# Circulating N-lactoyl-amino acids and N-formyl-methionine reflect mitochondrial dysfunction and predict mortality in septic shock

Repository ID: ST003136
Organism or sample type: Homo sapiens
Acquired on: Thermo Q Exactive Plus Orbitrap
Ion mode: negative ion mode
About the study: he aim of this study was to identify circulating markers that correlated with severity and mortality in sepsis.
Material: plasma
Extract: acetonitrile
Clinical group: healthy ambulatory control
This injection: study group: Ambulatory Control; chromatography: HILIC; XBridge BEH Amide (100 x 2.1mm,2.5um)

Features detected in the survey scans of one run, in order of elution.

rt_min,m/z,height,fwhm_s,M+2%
2.56,182.989,4.3e4,23,-
2.56,156.955,4.0e4,11,-
2.56,337.039,4.0e4,10,-
2.56,474.262,3.8e4,11,-
2.56,227.093,3.7e4,10,-
2.56,202.055,3.5e4,9,-
2.56,180.067,3.5e4,19,-
2.56,118.005,3.3e4,83,-
2.56,257.115,3.3e4,21,-
2.56,775.680,2.9e4,27,-
2.58,195.066,5.9e5,11,-
2.58,218.031,4.2e5,18,-
2.58,127.999,3.9e5,17,-
2.58,76.970,3.8e5,11,-
2.58,209.046,3.7e5,13,-
2.58,192.067,2.8e5,14,-
2.58,196.994,2.7e5,10,-
2.58,154.947,2.3e5,11,-
2.58,121.066,2.0e5,9,-
2.58,103.015,2.0e5,9,-
2.58,173.957,1.9e5,9,-
2.58,163.018,1.8e5,11,-
2.58,206.082,1.6e5,13,-
2.58,514.284,1.5e5,11,-
2.58,88.004,1.3e5,10,-
2.58,179.038,1.2e5,30,-
2.58,134.973,1.1e5,13,-
2.58,174.955,1.1e5,10,-
2.58,208.062,1.0e5,20,-
2.58,232.979,1.0e5,10,-
2.58,157.051,9.3e4,15,-
2.58,169.087,8.4e4,14,-
2.58,127.040,8.4e4,47,-
2.58,100.988,8.1e4,17,-
2.58,285.207,8.0e4,14,-
2.58,172.098,8.0e4,13,-
2.58,232.925,8.0e4,6,-
2.58,319.192,7.3e4,11,-
2.58,187.098,6.9e4,13,-
2.58,136.991,6.9e4,18,-
2.58,185.082,6.7e4,13,-
2.58,471.242,6.4e4,11,-
2.58,223.020,6.3e4,9,-
2.58,167.035,6.0e4,24,-
2.58,200.986,6.0e4,11,-
2.58,261.044,6.0e4,9,-
2.58,197.093,5.8e4,17,-
2.58,225.077,5.7e4,13,-
2.58,128.010,5.1e4,13,-
2.58,259.028,4.7e4,8,-
2.58,187.038,4.7e4,9,-
2.58,163.040,4.4e4,10,-
2.58,186.114,4.0e4,11,-
2.58,262.955,3.9e4,10,-
2.58,154.051,3.7e4,19,-
2.58,159.010,3.3e4,8,-
2.58,201.077,3.2e4,19,-
2.58,371.244,3.2e4,11,-
2.58,219.078,3.1e4,11,-
2.58,368.190,3.0e4,22,-
2.58,164.035,2.9e4,6,-
2.58,160.025,2.8e4,8,-
2.60,176.984,1.9e5,11,-
2.60,117.929,1.4e5,20,-
2.60,95.980,1.4e5,9,-
2.60,170.082,1.2e5,14,-
2.60,86.982,1.0e5,10,-
2.60,158.950,1.0e5,11,-
2.60,246.981,9.5e4,10,-
2.60,96.978,9.0e4,10,-
2.60,254.961,7.5e4,10,-
2.60,265.144,7.3e4,13,-
2.60,112.999,6.5e4,18,-
2.60,198.966,5.3e4,11,-
2.60,181.051,4.8e4,30,-
2.60,156.001,4.6e4,21,-
2.60,214.145,4.5e4,15,-
2.60,253.108,4.4e4,11,-
2.60,120.017,4.3e4,13,-
2.60,112.015,4.3e4,18,-
2.60,215.031,3.7e4,14,-
2.60,286.974,3.6e4,14,-
2.60,179.071,3.5e4,9,-
2.60,90.014,3.2e4,11,-
2.62,288.620,4.1e5,10,-
2.62,149.028,3.6e5,13,-
2.62,99.007,2.5e5,17,-
2.62,293.176,2.1e5,18,-
2.62,157.087,2.1e5,24,-
2.62,331.176,1.8e5,13,-
2.62,181.010,1.5e5,13,-
2.62,202.109,1.4e5,15,-
2.62,112.004,1.4e5,11,-
2.62,204.971,1.2e5,14,-
2.62,497.276,1.1e5,15,-
2.62,189.113,1.0e5,11,-
2.62,158.046,1.0e5,14,-
2.62,389.091,8.9e4,10,-
2.62,115.945,8.6e4,11,-
2.62,102.020,8.0e4,17,-
2.62,164.978,6.7e4,11,-
2.62,180.034,6.7e4,13,-
2.62,220.945,6.0e4,10,-
2.62,187.061,5.3e4,15,-
2.62,283.192,5.0e4,17,-
2.62,201.113,4.8e4,11,-
2.62,425.231,4.3e4,19,-
2.62,241.120,4.2e4,11,-
2.62,204.913,4.1e4,15,-
2.62,242.104,3.8e4,17,-
2.62,167.108,3.7e4,25,-
2.62,190.051,3.7e4,15,-
2.62,99.926,3.5e4,14,-
2.62,323.019,3.3e4,10,-
2.62,79.957,3.0e4,13,-
2.62,123.020,3.0e4,38,-
2.64,131.035,3.1e5,20,-
2.64,570.341,1.6e5,31,-
2.64,136.052,1.3e5,31,-
2.64,161.056,1.3e5,13,-
2.64,281.052,8.8e4,10,-
2.64,116.063,8.7e4,14,-
2.64,165.092,8.3e4,23,-
2.64,182.032,7.9e4,17,-
2.64,154.062,7.8e4,19,-
2.64,171.066,7.2e4,18,-
2.64,89.043,7.0e4,18,-
2.64,100.986,6.9e4,40,-
2.64,446.291,5.7e4,14,-
2.64,105.019,5.3e4,20,-
2.64,183.061,5.3e4,23,-
2.64,188.939,5.1e4,18,-
2.64,511.219,4.2e4,18,-
2.64,162.960,3.8e4,13,-
2.64,270.943,3.6e4,24,-
2.64,198.065,3.6e4,6,-
2.66,113.024,5.3e5,23,-
2.66,118.041,2.9e5,20,-
2.66,143.035,1.4e5,14,-
2.66,114.056,9.0e4,14,-
2.66,173.082,8.9e4,14,-
2.66,122.976,8.0e4,32,-
2.66,117.051,6.3e4,6,-
2.66,287.072,6.1e4,6,-
2.66,123.045,4.8e4,18,-
2.66,289.003,4.4e4,9,-
2.66,241.145,4.2e4,18,-
2.66,173.004,3.0e4,17,-
2.66,210.932,2.9e4,17,-
2.68,213.017,7.0e5,13,32
2.68,137.036,3.0e5,11,-
2.68,84.009,2.2e5,48,-
2.68,90.016,1.8e5,8,-
2.68,149.046,1.1e5,17,-
2.68,208.935,9.2e4,14,-
2.68,190.994,9.0e4,28,-
2.68,269.151,8.3e4,19,-
2.68,194.004,7.8e4,28,-
2.68,210.044,7.2e4,11,-
2.68,122.025,6.7e4,32,-
2.68,161.082,6.2e4,20,-
2.68,114.934,5.8e4,19,-
2.68,142.996,5.6e4,19,-
2.68,222.041,4.1e4,23,-
2.68,216.034,3.8e4,9,-
2.68,71.050,3.5e4,32,-
2.68,260.114,3.4e4,22,-
2.68,237.062,3.1e4,19,-
2.68,146.997,3.0e4,20,-
2.68,274.976,2.9e4,18,-
2.70,219.037,3.8e5,13,-
2.70,221.035,1.2e5,11,-
2.70,209.068,1.1e5,14,-
2.70,361.089,7.2e4,5,-
2.70,166.027,6.2e4,20,-
2.70,228.028,5.2e4,14,-
2.70,148.983,4.9e4,24,-
2.70,151.993,4.1e4,22,-
2.70,151.997,3.8e4,22,-
2.70,119.068,3.8e4,23,-
2.70,265.057,3.5e4,14,-
2.70,165.078,3.3e4,13,-
2.70,192.973,2.9e4,8,-
2.70,234.048,2.9e4,22,-
2.73,197.032,2.0e5,15,-
2.73,96.970,1.9e5,11,-
2.73,140.047,1.3e5,11,-
2.73,571.345,5.5e4,29,-
2.73,260.064,4.5e4,12,-
2.73,155.108,3.8e4,29,-
2.73,537.251,3.1e4,17,-
2.75,178.050,2.6e5,5,-
2.75,98.967,6.0e4,24,-
2.75,212.981,3.9e4,14,-
2.75,205.039,3.8e4,9,-
2.77,125.036,1.8e5,13,-
2.77,203.043,1.1e5,12,-
2.77,122.037,5.9e4,27,-
2.77,225.009,4.0e4,19,-
2.79,257.078,4.8e5,12,-
2.79,197.007,3.0e5,18,-
2.79,320.074,2.4e5,10,-
2.79,227.087,1.9e5,15,-
2.79,167.066,1.6e5,18,-
2.79,130.011,1.1e5,23,-
2.79,90.022,1.0e5,14,-
2.79,184.098,8.8e4,20,-
2.79,218.989,5.9e4,20,-
2.79,215.990,5.2e4,15,-
2.79,199.038,5.2e4,9,-
2.79,117.052,4.8e4,18,-
2.79,155.071,4.7e4,36,-
2.79,317.099,4.4e4,12,-
2.79,337.004,3.2e4,6,-
2.79,345.094,3.1e4,12,-
2.79,553.326,2.9e4,24,-
2.81,143.108,6.9e5,24,-
2.81,200.017,4.7e5,18,-
2.81,282.048,2.5e5,18,9
2.81,87.014,3.2e4,20,-
2.81,171.986,2.9e4,15,-
2.83,169.012,2.2e5,26,-
2.83,172.022,1.8e5,24,-
2.83,196.048,1.2e5,12,-
2.83,221.999,1.1e5,19,-
2.83,229.002,7.4e4,22,-
2.83,144.967,6.2e4,20,-
2.83,261.075,5.7e4,20,-
2.83,147.977,5.5e4,20,-
2.83,163.061,4.5e4,10,-
2.85,436.136,1.9e5,8,-
2.85,203.027,1.9e5,18,-
2.85,117.052,5.4e4,23,-
2.85,102.010,3.6e4,68,-
2.85,227.054,2.9e4,15,-
2.87,263.029,2.8e5,18,-
2.87,127.001,1.9e5,28,-
2.87,291.059,8.2e4,11,-
2.87,262.034,4.6e4,17,-
2.87,349.243,4.6e4,19,-
2.87,362.119,3.7e4,13,-
2.87,257.992,3.0e4,18,-
2.87,416.022,2.9e4,27,-
2.90,134.061,5.5e5,23,-
2.90,200.033,3.3e5,18,-
2.90,128.035,2.4e5,27,-
2.90,178.042,1.2e5,29,-
2.90,379.091,1.1e5,14,-
2.90,357.110,6.0e4,10,-
2.90,119.060,5.6e4,26,-
2.90,179.048,5.1e4,13,-
2.90,277.976,5.0e4,18,-
2.90,117.014,4.8e4,19,-
2.90,155.007,3.0e4,24,-
2.92,133.051,1.2e5,26,-
2.92,288.049,9.2e4,13,-
2.92,240.025,4.4e4,17,-
2.94,125.024,1.1e5,27,-
2.94,282.036,7.0e4,15,-
2.94,300.040,6.9e4,35,-
2.94,356.099,5.2e4,17,-
2.94,117.059,5.1e4,22,-
2.94,216.007,3.1e4,15,-
2.94,217.089,3.0e4,9,-
2.94,199.059,3.0e4,18,-
2.96,154.000,3.1e5,12,-
2.96,260.054,9.8e4,18,-
2.96,90.022,8.1e4,12,-
2.96,296.021,2.8e4,13,-
2.98,151.061,4.2e5,10,-
2.98,93.035,1.6e5,22,-
2.98,317.066,4.7e4,13,-
2.98,138.028,4.4e4,20,-
2.98,91.040,4.2e4,12,-
2.98,157.051,3.4e4,10,-
3.00,91.030,2.5e5,29,-
3.00,146.966,1.4e5,22,-
3.00,284.089,1.1e5,13,-
3.00,134.047,8.1e4,27,-
3.00,341.110,4.5e4,12,-
3.00,127.004,3.9e4,29,-
3.00,149.082,3.5e4,10,-
3.00,155.996,3.2e4,9,-
3.00,222.937,3.1e4,23,-
3.02,131.071,3.5e5,24,-
3.02,124.002,1.9e5,60,-
3.02,101.981,3.7e4,20,-
3.07,137.024,6.1e5,22,-
3.07,275.997,5.8e4,11,-
3.07,213.002,5.6e4,10,-
3.07,216.034,4.6e4,11,-
3.07,223.020,3.0e4,14,-
3.07,263.054,3.0e4,6,-
3.07,158.989,2.9e4,31,-
3.07,392.060,2.9e4,12,-
3.07,183.986,2.8e4,8,-
3.09,177.040,1.5e5,17,-
3.09,153.067,5.6e4,12,-
3.11,92.928,6.9e5,6,-
3.11,422.121,3.2e5,6,-
3.11,97.041,2.8e5,96,-
3.11,236.010,2.5e5,20,-
3.11,142.066,2.2e5,9,-
3.11,192.990,1.9e5,5,-
3.11,238.007,8.1e4,19,-
3.11,221.067,7.4e4,13,-
3.11,74.962,5.5e4,14,-
3.11,245.130,5.2e4,7,-
3.11,120.057,3.0e4,27,-
3.13,111.020,7.1e5,6,-
3.13,306.058,5.8e5,10,-
3.13,435.089,2.6e5,6,-
3.13,119.947,1.5e5,7,-
3.13,262.620,1.0e5,10,-
3.13,121.944,6.5e4,5,-
3.13,177.974,5.0e4,19,-
3.13,239.010,4.7e4,5,-
3.13,407.280,3.7e4,6,-
3.15,73.030,5.2e5,27,-
3.15,96.970,5.1e5,5,-
3.15,303.083,2.0e5,11,-
3.15,383.047,7.9e4,5,-
3.15,425.120,7.0e4,10,-
3.15,129.014,4.5e4,12,-
3.17,286.925,7.8e5,7,-
3.17,288.922,7.8e5,7,-
3.17,117.019,7.1e5,4,-
3.17,186.056,5.8e5,11,-
3.17,443.075,3.4e5,6,-
3.17,250.949,3.4e5,7,-
3.17,337.041,1.9e5,8,-
3.17,201.027,1.3e5,6,-
3.17,465.100,1.1e5,6,-
3.17,191.107,9.5e4,5,-
3.17,304.897,5.9e4,6,-
3.17,324.986,5.6e4,8,-
3.17,195.088,4.1e4,9,-
3.19,197.068,5.8e5,12,-
3.19,339.050,5.0e5,7,-
3.19,154.881,3.2e5,11,-
3.19,290.919,2.9e5,8,-
3.19,144.045,2.5e5,9,-
3.19,92.026,2.2e5,12,-
3.19,147.030,2.2e5,12,-
3.19,252.946,2.1e5,8,-
3.19,281.106,1.5e5,8,-
3.19,476.183,1.2e5,11,-
3.19,581.241,1.1e5,33,-
3.19,166.861,1.1e5,11,-
3.19,168.858,1.0e5,11,-
3.19,158.021,9.5e4,11,-
3.19,122.976,9.4e4,13,-
3.19,173.057,9.2e4,13,-
3.19,182.032,8.3e4,13,-
3.19,112.896,8.0e4,13,-
3.19,194.906,6.3e4,15,-
3.19,236.057,6.3e4,11,-
3.19,102.038,5.7e4,105,-
3.19,123.902,5.4e4,14,-
3.19,302.899,5.4e4,8,-
3.19,465.249,5.2e4,17,-
3.19,268.920,4.4e4,7,-
3.21,221.030,7.5e5,12,-
3.21,280.037,6.8e5,8,-
3.21,108.902,5.3e5,15,-
3.21,110.025,3.8e5,8,-
3.21,110.899,3.5e5,17,-
3.21,149.046,2.9e5,11,-
3.21,293.998,2.8e5,9,-
3.21,281.020,2.7e5,8,-
3.21,208.845,2.7e5,13,-
3.21,281.023,2.7e5,8,-
3.21,245.026,2.3e5,8,-
3.21,170.997,2.0e5,12,-
3.21,200.057,1.9e5,8,-
3.21,326.759,1.7e5,11,-
3.21,132.900,1.6e5,15,-
3.21,280.880,1.5e5,6,-
3.21,175.025,1.4e5,12,-
3.21,136.028,1.4e5,9,-
3.21,178.131,1.0e5,11,-
3.21,204.030,9.2e4,12,-
3.21,140.035,9.0e4,11,-
3.21,70.261,7.8e4,8,-
3.21,315.075,7.7e4,11,-
3.21,443.257,7.1e4,18,-
3.21,112.092,6.5e4,7,-
3.21,346.728,6.4e4,8,-
3.21,82.030,5.7e4,14,-
3.21,313.057,5.6e4,11,-
3.21,458.651,4.7e4,8,-
3.21,70.010,3.9e4,5,-
3.21,198.840,3.6e4,8,-
3.23,268.801,5.9e5,11,-
3.23,448.307,4.1e5,11,-
3.23,270.798,3.9e5,11,-
3.23,197.032,3.7e5,9,-
3.23,135.895,3.4e5,15,-
3.23,266.804,3.4e5,12,-
3.23,98.967,3.3e5,12,-
